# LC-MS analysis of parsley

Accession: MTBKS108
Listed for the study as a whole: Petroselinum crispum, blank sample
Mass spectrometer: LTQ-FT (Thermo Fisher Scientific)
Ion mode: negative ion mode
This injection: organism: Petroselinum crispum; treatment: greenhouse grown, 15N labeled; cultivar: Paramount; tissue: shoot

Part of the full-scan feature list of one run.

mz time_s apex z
581.638 2145 2.0e4 -
526.245 2145 1.9e4 -
650.064 2145 1.7e4 -
941.314 2148 5.0e4 1
735.272 2148 2.7e4 1
883.215 2148 2.0e4 1
853.299 2150 6.0e4 1
481.193 2150 3.7e4 1
435.188 2150 2.6e4 1
526.234 2150 1.8e4 -
761.216 2152 2.2e4 1
935.231 2154 7.0e4 1
923.304 2154 4.9e4 1
517.157 2156 7.8e4 1
1027.257 2156 7.2e4 1
979.258 2156 4.1e4 1
957.309 2156 3.5e4 1
563.162 2156 2.2e4 1
781.241 2156 1.8e4 1
1013.278 2158 5.6e4 1
655.152 2158 3.4e4 1
883.251 2158 2.7e4 1
539.199 2160 9.3e4 1
473.131 2160 3.1e4 1
517.120 2162 5.2e4 1
511.146 2162 3.3e4 1
579.194 2162 2.1e4 1
875.246 2162 1.9e4 1
477.162 2162 1.7e4 1
465.141 2164 2.4e4 1
771.199 2164 1.7e4 1
561.147 2167 8.4e4 1
441.126 2167 2.2e4 1
661.199 2169 2.0e4 1
509.188 2169 1.9e4 1
535.204 2169 1.7e4 1
437.203 2171 3.8e4 1
527.235 2171 2.5e4 1
409.172 2171 2.3e4 -
363.167 2171 1.7e4 1
461.167 2173 7.7e4 1
657.298 2173 2.4e4 1
961.261 2173 2.2e4 1
659.241 2173 1.8e4 1
837.303 2175 7.5e4 1
285.062 2175 5.3e4 1
711.142 2175 2.3e4 1
795.329 2175 2.1e4 1
709.293 2175 2.0e4 1
751.267 2175 1.8e4 1
377.146 2177 2.2e4 1
497.188 2177 2.1e4 1
885.361 2179 5.0e4 1
569.209 2179 2.4e4 1
587.256 2182 6.8e4 1
751.361 2182 4.2e4 1
811.324 2182 3.7e4 1
799.325 2182 2.7e4 1
817.335 2182 2.0e4 1
525.220 2184 4.9e4 -
771.329 2184 3.8e4 1
777.340 2184 3.3e4 1
671.277 2184 2.6e4 1
903.372 2184 1.7e4 1
477.198 2186 4.9e4 1
621.298 2186 3.4e4 1
961.413 2186 1.7e4 1
461.109 2189 2.8e4 1
479.120 2189 2.2e4 -
529.251 2191 4.5e4 1
341.088 2191 2.7e4 -
901.356 2191 2.5e4 1
393.177 2191 2.4e4 1
483.245 2191 2.1e4 1
511.204 2191 1.7e4 1
561.219 2193 2.9e4 1
475.146 2193 2.0e4 1
509.225 2197 6.3e4 1
371.098 2197 3.4e4 -
487.146 2199 5.8e4 1
609.131 2199 2.4e4 1
639.157 2201 9.7e4 1
847.289 2201 6.4e4 1
685.163 2201 5.2e4 1
163.040 2201 4.6e4 -
655.152 2201 4.2e4 1
917.331 2201 2.5e4 1
835.327 2201 2.2e4 1
1219.302 2201 2.1e4 1
1093.363 2201 1.8e4 1
935.749 2203 3.6e4 -
1067.290 2203 2.6e4 1
803.299 2203 2.4e4 1
943.405 2203 2.3e4 1
967.404 2203 2.3e4 1
785.265 2203 1.9e4 -
772.196 2203 1.7e4 -
1261.351 2205 7.4e4 1
630.170 2205 6.2e4 2
813.247 2205 3.7e4 -
956.271 2205 3.2e4 2
581.610 2205 3.2e4 -
1119.322 2205 2.8e4 2
650.033 2205 2.8e4 -
613.923 2205 2.6e4 -
935.217 2205 2.4e4 -
1117.364 2205 2.4e4 1
1291.361 2205 2.4e4 -
690.658 2205 2.0e4 -
552.533 2205 1.8e4 -
1098.299 2205 1.7e4 1
793.220 2207 7.0e4 2
1111.389 2207 4.0e4 1
1109.337 2207 3.6e4 1
761.289 2207 3.2e4 1
526.210 2207 2.8e4 -
650.019 2207 2.6e4 -
849.306 2207 2.2e4 1
480.454 2207 2.0e4 -
736.690 2207 1.8e4 -
1282.876 2207 1.7e4 2
757.257 2210 7.2e4 1
517.233 2210 2.7e4 -
372.102 2210 2.7e4 -
805.316 2210 2.6e4 1
1381.295 2210 2.3e4 -
703.246 2210 2.3e4 1
1031.362 2210 2.2e4 -
480.464 2210 2.1e4 -
690.671 2210 2.1e4 -
677.231 2210 2.0e4 -
977.797 2210 1.8e4 -
1169.438 2210 1.8e4 -
1159.413 2210 1.7e4 -
651.177 2212 9.2e4 1
759.273 2212 6.8e4 1
791.299 2212 4.6e4 1
815.205 2212 4.4e4 1
1141.310 2212 4.1e4 1
581.619 2212 3.1e4 -
650.044 2212 2.9e4 -
377.146 2212 2.4e4 -
736.712 2212 2.1e4 -
325.088 2212 2.1e4 -
685.199 2212 1.9e4 1
679.283 2212 1.9e4 1
1105.049 2212 1.8e4 -
889.336 2214 7.8e4 1
1303.899 2214 6.5e4 2
563.235 2214 5.9e4 1
163.040 2214 5.4e4 1
831.294 2214 4.9e4 1
1140.347 2214 3.8e4 2
526.228 2214 2.9e4 -
1015.250 2214 2.8e4 1
763.304 2214 2.8e4 1
533.116 2214 2.8e4 -
130.241 2214 2.7e4 -
327.098 2214 2.7e4 -
613.932 2214 2.5e4 -
814.246 2214 2.4e4 2
480.469 2214 2.4e4 -
311.099 2214 2.0e4 -
1095.357 2214 2.0e4 1
721.257 2214 1.9e4 1
407.102 2214 1.8e4 -
552.542 2214 1.8e4 -
163.041 2216 5.2e4 1
581.636 2216 3.6e4 -
526.243 2216 3.2e4 -
650.063 2216 3.2e4 -
1466.449 2216 2.7e4 2
1135.412 2216 2.7e4 1
673.176 2216 2.7e4 1
769.220 2216 2.4e4 1
736.737 2216 2.2e4 -
325.098 2216 2.1e4 -
552.555 2216 2.1e4 -
675.215 2216 1.9e4 -
651.223 2216 1.8e4 -
361.070 2216 1.7e4 -
1105.084 2216 1.7e4 -
647.220 2219 9.0e4 1
789.320 2219 7.5e4 1
997.357 2219 2.8e4 1
671.257 2221 5.6e4 1
775.268 2221 4.9e4 1
689.150 2221 4.0e4 1
1039.404 2221 2.2e4 1
507.173 2221 2.0e4 -
659.220 2221 1.9e4 1
449.167 2221 1.7e4 -
991.404 2223 7.6e4 1
713.303 2223 7.0e4 1
731.314 2223 5.4e4 1
713.231 2223 3.5e4 1
689.267 2223 2.7e4 1
808.226 2223 2.6e4 2
581.600 2223 2.6e4 -
673.272 2223 2.4e4 1
773.252 2223 2.2e4 1
843.258 2223 1.9e4 1
613.910 2223 1.8e4 -
736.690 2223 1.8e4 -
971.276 2223 1.7e4 2
1291.361 2224 8.3e4 1
293.125 2224 6.1e4 1
771.273 2224 4.8e4 1
433.209 2224 4.2e4 1
665.267 2224 4.1e4 1
711.309 2226 4.5e4 1
645.176 2226 3.2e4 -
445.172 2226 2.5e4 1
526.232 2226 2.4e4 -
665.303 2226 2.3e4 1
451.219 2226 2.0e4 -
965.759 2226 2.0e4 -
326.097 2228 4.7e4 -
802.207 2228 3.0e4 2
639.141 2228 3.0e4 1
1127.337 2231 7.6e4 1
1123.373 2231 7.5e4 1
933.289 2231 5.4e4 1
339.167 2231 4.4e4 1
533.178 2231 3.3e4 1
979.331 2231 3.0e4 1
959.239 2231 2.8e4 2
526.221 2231 2.1e4 -
581.610 2231 2.0e4 -
650.033 2231 1.8e4 -
579.194 2231 1.8e4 -
971.388 2231 1.7e4 1
613.921 2231 1.7e4 -
497.188 2233 9.4e4 1
373.151 2233 7.7e4 -
1147.374 2233 3.8e4 1
1137.353 2233 2.3e4 1
497.152 2233 1.8e4 -
539.235 2235 4.0e4 1
653.245 2235 3.3e4 1
817.205 2235 3.1e4 1
1013.315 2235 3.0e4 1
847.338 2235 2.6e4 1
361.151 2235 2.4e4 1
857.200 2237 9.7e4 1
771.199 2237 3.1e4 1
523.204 2237 2.9e4 1
945.419 2237 2.5e4 1
437.203 2237 1.9e4 -
525.220 2239 9.7e4 -
517.157 2239 4.7e4 -
479.214 2239 4.1e4 1
391.161 2239 4.0e4 1
563.163 2239 2.9e4 1
701.303 2239 1.9e4 1
547.168 2241 2.7e4 1
761.325 2242 1.8e4 1
759.309 2244 4.0e4 1
433.172 2244 2.8e4 1
1101.368 2244 2.3e4 1
895.385 2244 2.0e4 1
581.599 2244 1.8e4 -
487.146 2246 3.0e4 1
527.235 2246 2.5e4 -
389.182 2246 2.4e4 1
1379.355 2249 3.3e4 1
665.324 2249 2.6e4 1
473.109 2249 2.4e4 1
605.173 2249 2.3e4 1
1217.358 2249 1.9e4 1
865.337 2249 1.9e4 1
727.303 2249 1.7e4 1
577.178 2251 9.3e4 1
413.109 2251 2.9e4 1
579.267 2251 2.9e4 1
515.141 2251 1.7e4 -
993.383 2254 5.7e4 1
1233.317 2254 4.1e4 1
1019.304 2254 2.0e4 1
387.167 2256 9.8e4 1
863.320 2256 7.0e4 1
533.152 2258 5.5e4 1
609.204 2258 3.8e4 1
1071.322 2258 3.3e4 1
755.184 2258 3.3e4 1
887.210 2258 3.3e4 1
377.182 2258 2.8e4 1
857.310 2258 2.6e4 1
263.093 2258 2.0e4 -
353.088 2258 1.8e4 -
695.147 2260 1.0e5 1
471.151 2260 5.8e4 1
477.105 2260 2.0e4 1
811.325 2260 2.0e4 1
869.367 2260 1.9e4 1
933.362 2260 1.8e4 1
951.408 2262 4.4e4 1
563.199 2262 2.5e4 -
543.158 2264 4.0e4 1
437.203 2264 2.6e4 1
815.299 2264 2.2e4 1
969.418 2266 6.2e4 1
483.209 2266 4.0e4 -
523.204 2266 3.0e4 -
711.309 2268 7.5e4 1
665.303 2268 3.2e4 1
595.167 2268 2.2e4 1
405.177 2268 2.1e4 -
579.230 2270 3.8e4 1
637.272 2270 1.8e4 -
535.240 2270 1.7e4 -
897.397 2272 2.6e4 1
433.209 2274 4.1e4 1
561.259 2274 3.2e4 1
435.188 2274 2.2e4 -
981.383 2274 2.2e4 1
459.151 2274 1.8e4 -
587.126 2274 1.8e4 -
1027.460 2276 3.9e4 1
833.309 2276 3.5e4 -
607.265 2276 3.0e4 1
679.210 2276 2.6e4 1
519.173 2276 2.6e4 1
885.361 2276 1.9e4 1
725.215 2276 1.8e4 -
837.340 2278 9.2e4 1
835.325 2278 5.7e4 1
799.210 2278 4.0e4 1
791.245 2278 2.3e4 1
593.209 2278 1.9e4 -
695.313 2278 1.9e4 1
447.141 2278 1.8e4 1
955.440 2278 1.7e4 1
577.215 2281 4.1e4 1
385.114 2281 2.4e4 -
921.398 2281 1.9e4 1
401.135 2281 1.8e4 -
787.267 2281 1.8e4 1
1105.069 2281 1.7e4 -
437.123 2283 4.6e4 1
889.298 2283 4.0e4 1
1251.458 2283 3.9e4 1
729.262 2283 3.2e4 1
355.104 2283 3.0e4 -
464.141 2283 2.8e4 1
465.138 2283 2.0e4 -
856.210 2283 1.8e4 -
789.323 2283 1.7e4 -
907.345 2285 5.4e4 1
803.298 2285 5.1e4 1
1159.410 2285 4.2e4 1
650.053 2285 3.4e4 -
526.236 2285 3.0e4 -
613.940 2285 2.7e4 -
1381.324 2285 2.4e4 -
401.138 2285 2.4e4 -
690.681 2285 2.3e4 -
539.235 2285 1.7e4 1
875.354 2287 3.9e4 1
401.139 2287 2.9e4 -
447.144 2287 2.8e4 -
935.413 2287 2.5e4 1
650.024 2287 2.3e4 -
839.319 2287 2.1e4 1
1015.388 2287 2.0e4 -
579.267 2289 4.1e4 1
581.621 2289 3.0e4 -
883.418 2289 3.0e4 1
526.228 2289 2.9e4 -
907.309 2289 2.6e4 1
613.932 2289 2.2e4 -
736.714 2289 1.9e4 -
690.672 2289 1.9e4 -
855.388 2289 1.8e4 1
552.540 2289 1.8e4 -
911.378 2291 7.5e4 1
1215.398 2291 7.2e4 1
613.236 2291 4.6e4 1
481.266 2291 4.2e4 1
1231.374 2291 3.4e4 1
985.357 2291 3.2e4 1
650.045 2291 2.7e4 -
715.241 2291 2.5e4 1
480.468 2291 1.7e4 -
355.099 2293 6.4e4 1
763.249 2293 3.9e4 1
1157.359 2293 3.6e4 1
581.641 2293 2.7e4 -
526.250 2293 2.5e4 -
650.070 2293 2.4e4 -
896.223 2293 2.2e4 2
613.955 2293 1.9e4 -
371.172 2293 1.9e4 -
480.489 2293 1.7e4 -
861.304 2295 3.8e4 1
819.324 2295 3.5e4 1
1043.225 2295 3.3e4 2
1052.258 2295 2.1e4 -
879.388 2295 2.0e4 1
526.216 2295 1.9e4 -
